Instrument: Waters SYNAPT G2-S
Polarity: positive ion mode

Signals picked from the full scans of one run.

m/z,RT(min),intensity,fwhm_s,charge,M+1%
731.523,2.59,3.2e3,26,-,-
836.234,2.59,2.8e3,9,-,-
868.690,2.59,2.5e3,11,-,-
1145.745,2.59,2.4e3,23,-,-
929.717,2.59,2.4e3,28,1,83
785.594,2.59,2.3e3,6,-,-
691.475,2.59,2.3e3,6,-,-
819.668,2.59,2.0e3,6,-,-
327.077,2.59,1.8e3,5,-,-
118.087,2.59,1.8e3,5,-,-
346.345,2.59,1.5e3,8,-,-
194.139,2.60,7.6e3,6,-,-
346.310,2.60,4.8e3,69,-,-
853.671,2.60,3.0e3,9,1,65
323.073,2.60,3.0e3,9,-,-
919.704,2.60,2.5e3,25,-,-
219.174,2.60,1.4e3,5,-,-
261.130,2.62,6.6e3,5,-,-
441.294,2.62,5.8e3,5,-,-
217.105,2.62,5.8e3,4,-,-
413.264,2.62,5.6e3,4,-,-
280.093,2.62,5.2e3,5,-,-
305.156,2.64,7.2e3,4,-,-
230.938,2.64,6.8e3,11,-,-
449.285,2.64,5.6e3,4,-,-
307.099,2.64,4.8e3,4,-,-
462.930,2.65,8.6e3,10,-,-
488.933,2.65,8.5e3,10,-,-
748.893,2.65,7.4e3,8,-,-
680.908,2.65,7.2e3,8,-,-
406.930,2.65,6.8e3,10,-,-
798.878,2.65,6.7e3,8,-,-
380.928,2.65,6.6e3,11,-,-
188.954,2.65,5.6e3,11,-,-
796.900,2.65,4.8e3,9,-,-
612.920,2.65,4.6e3,8,-,-
474.917,2.65,4.5e3,11,-,-
816.878,2.65,4.4e3,9,-,-
924.889,2.65,3.7e3,8,-,-
246.951,2.65,3.1e3,8,-,-
396.940,2.65,2.9e3,9,-,-
901.903,2.67,8.8e3,6,-,-
974.915,2.67,8.7e3,8,-,-
1078.881,2.67,8.5e3,6,-,-
830.895,2.67,8.5e3,8,-,-
394.943,2.67,8.0e3,10,-,-
1119.880,2.67,7.9e3,6,-,-
867.911,2.67,7.4e3,6,-,-
1060.897,2.67,7.3e3,6,-,-
1146.863,2.67,7.1e3,6,-,-
980.887,2.67,7.0e3,8,-,-
694.921,2.67,6.5e3,8,-,-
1144.887,2.67,6.4e3,6,-,-
1130.872,2.67,6.1e3,7,-,-
1093.397,2.67,6.1e3,6,-,-
1014.875,2.67,6.1e3,8,-,-
1153.870,2.67,6.0e3,6,-,-
966.868,2.67,5.8e3,8,-,-
806.930,2.67,5.7e3,5,-,-
802.928,2.67,5.3e3,8,-,-
1037.879,2.67,4.7e3,6,-,-
898.881,2.67,4.6e3,8,-,-
864.885,2.67,4.1e3,8,-,-
512.913,2.67,4.0e3,8,-,-
652.938,2.67,3.7e3,9,-,-
720.924,2.67,3.5e3,8,-,-
1085.887,2.69,8.9e3,6,-,-
847.930,2.69,8.3e3,6,-,-
1107.412,2.69,7.6e3,5,-,-
1042.909,2.69,7.2e3,7,-,-
1025.409,2.69,6.9e3,5,-,-
969.887,2.69,6.6e3,7,-,-
952.915,2.69,6.5e3,7,-,-
994.901,2.69,6.4e3,7,-,-
1100.406,2.69,6.4e3,5,-,-
984.410,2.69,6.4e3,6,-,-
1073.418,2.69,6.0e3,5,-,-
1168.389,2.69,5.9e3,5,-,-
1018.402,2.69,5.2e3,6,-,-
544.932,2.69,4.9e3,9,-,-
977.400,2.69,3.8e3,5,-,-
734.941,2.69,3.5e3,7,-,-
570.935,2.69,3.5e3,9,-,-
678.951,2.69,3.4e3,7,-,-
841.426,2.69,3.4e3,7,-,-
1148.867,2.69,2.8e3,7,-,-
478.943,2.69,2.8e3,8,-,-
844.910,2.71,8.5e3,8,-,-
998.423,2.71,8.4e3,5,-,-
957.422,2.71,8.3e3,5,-,-
776.924,2.71,8.0e3,8,-,-
1039.427,2.71,7.9e3,6,2,70
762.908,2.71,7.8e3,9,-,-
991.418,2.71,7.6e3,5,-,-
858.926,2.71,7.5e3,8,-,-
860.912,2.71,7.2e3,7,-,-
1066.413,2.71,7.1e3,5,-,-
1134.400,2.71,7.0e3,5,-,-
1141.404,2.71,6.6e3,5,2,204
1008.913,2.71,6.6e3,7,-,-
1076.900,2.71,6.5e3,6,-,-
1059.404,2.71,6.2e3,5,-,-
708.937,2.71,5.8e3,8,-,-
1158.900,2.71,5.4e3,5,-,-
1090.912,2.71,5.3e3,5,-,-
1124.910,2.71,5.1e3,7,-,-
408.959,2.71,5.0e3,9,-,-
943.406,2.71,4.9e3,6,-,-
626.934,2.71,4.7e3,8,-,-
872.939,2.71,4.5e3,7,-,-
938.895,2.71,4.4e3,7,-,-
448.976,2.71,4.3e3,8,-,-
846.906,2.71,4.2e3,6,-,-
1178.878,2.71,4.1e3,5,-,-
490.962,2.71,4.0e3,7,-,-
944.898,2.71,3.7e3,5,-,-
202.969,2.73,8.9e3,11,-,-
892.917,2.73,8.9e3,9,-,-
476.945,2.73,8.7e3,9,-,-
960.903,2.73,8.5e3,9,-,-
516.964,2.73,8.3e3,9,-,-
1028.888,2.73,7.7e3,8,-,-
906.932,2.73,7.6e3,7,-,-
878.900,2.73,7.5e3,8,-,-
756.943,2.73,7.4e3,8,-,-
926.913,2.73,6.9e3,8,-,-
838.944,2.73,6.8e3,7,-,-
674.939,2.73,6.6e3,8,-,-
912.895,2.73,6.6e3,8,-,-
988.934,2.73,6.6e3,7,-,-
946.887,2.73,6.2e3,9,-,-
1062.886,2.73,6.1e3,6,-,-
940.927,2.73,5.1e3,6,-,-
606.953,2.73,5.0e3,8,-,-
975.916,2.73,4.9e3,5,-,-
788.911,2.73,4.7e3,9,-,-
558.947,2.73,4.1e3,8,-,-
352.959,2.73,3.6e3,9,-,-
742.927,2.75,8.2e3,9,-,-
120.967,2.75,7.6e3,11,-,-
660.925,2.75,6.7e3,9,-,-
524.950,2.75,6.0e3,9,-,-
592.937,2.75,5.8e3,8,-,-
442.948,2.75,5.5e3,8,-,-
728.911,2.75,5.4e3,9,-,-
510.936,2.75,5.0e3,9,-,-
578.922,2.75,4.8e3,9,-,-
261.131,2.77,6.4e3,6,-,-
305.156,2.77,5.9e3,6,-,-
278.943,2.77,5.9e3,11,-,-
493.312,2.77,5.1e3,5,-,-
135.003,2.77,5.0e3,12,-,-
359.239,2.77,4.4e3,6,-,-
365.277,2.77,4.4e3,7,-,-
305.084,2.79,8.2e3,9,-,-
369.427,2.79,5.2e3,8,-,-
365.104,2.79,5.1e3,8,-,-
217.105,2.79,4.8e3,5,-,-
164.921,2.79,4.8e3,5,-,-
551.630,2.79,4.7e3,8,-,-
427.177,2.79,4.3e3,5,-,-
263.074,2.79,3.5e3,5,-,-
393.305,2.79,3.4e3,4,-,-
522.595,2.79,2.5e3,7,-,-
320.294,2.79,2.4e3,8,-,-
335.341,2.79,2.3e3,8,-,-
389.250,2.79,2.2e3,6,-,-
677.473,2.79,1.4e3,5,-,-
144.928,2.80,6.8e3,5,-,-
208.069,2.80,6.1e3,6,-,-
363.068,2.80,5.4e3,4,-,-
212.041,2.80,5.1e3,5,-,-
441.296,2.80,5.1e3,5,-,-
829.665,2.80,4.7e3,4,-,-
413.265,2.80,4.7e3,6,-,-
340.393,2.80,3.6e3,8,-,-
666.601,2.80,3.3e3,8,1,54
221.018,2.80,3.2e3,5,-,-
787.617,2.80,3.0e3,4,-,-
817.661,2.80,3.0e3,5,-,-
332.358,2.80,2.5e3,7,-,-
258.278,2.80,2.5e3,6,-,-
982.275,2.80,2.4e3,5,-,-
516.539,2.80,2.4e3,6,-,-
980.279,2.80,2.3e3,7,-,-
229.142,2.80,2.2e3,4,-,-
381.079,2.80,2.2e3,5,-,-
855.679,2.80,2.1e3,4,1,70
692.614,2.80,2.1e3,8,-,-
331.208,2.80,2.0e3,5,-,-
842.659,2.80,1.6e3,4,-,-
926.624,2.80,1.5e3,6,-,-
835.222,2.80,1.5e3,8,-,-
638.608,2.80,1.3e3,7,-,-
854.164,2.80,1.2e3,5,-,-
832.236,2.82,7.8e3,7,-,-
833.238,2.82,7.0e3,7,1,80
455.113,2.82,6.9e3,7,-,-
230.248,2.82,6.7e3,7,-,-
428.371,2.82,6.5e3,9,1,29
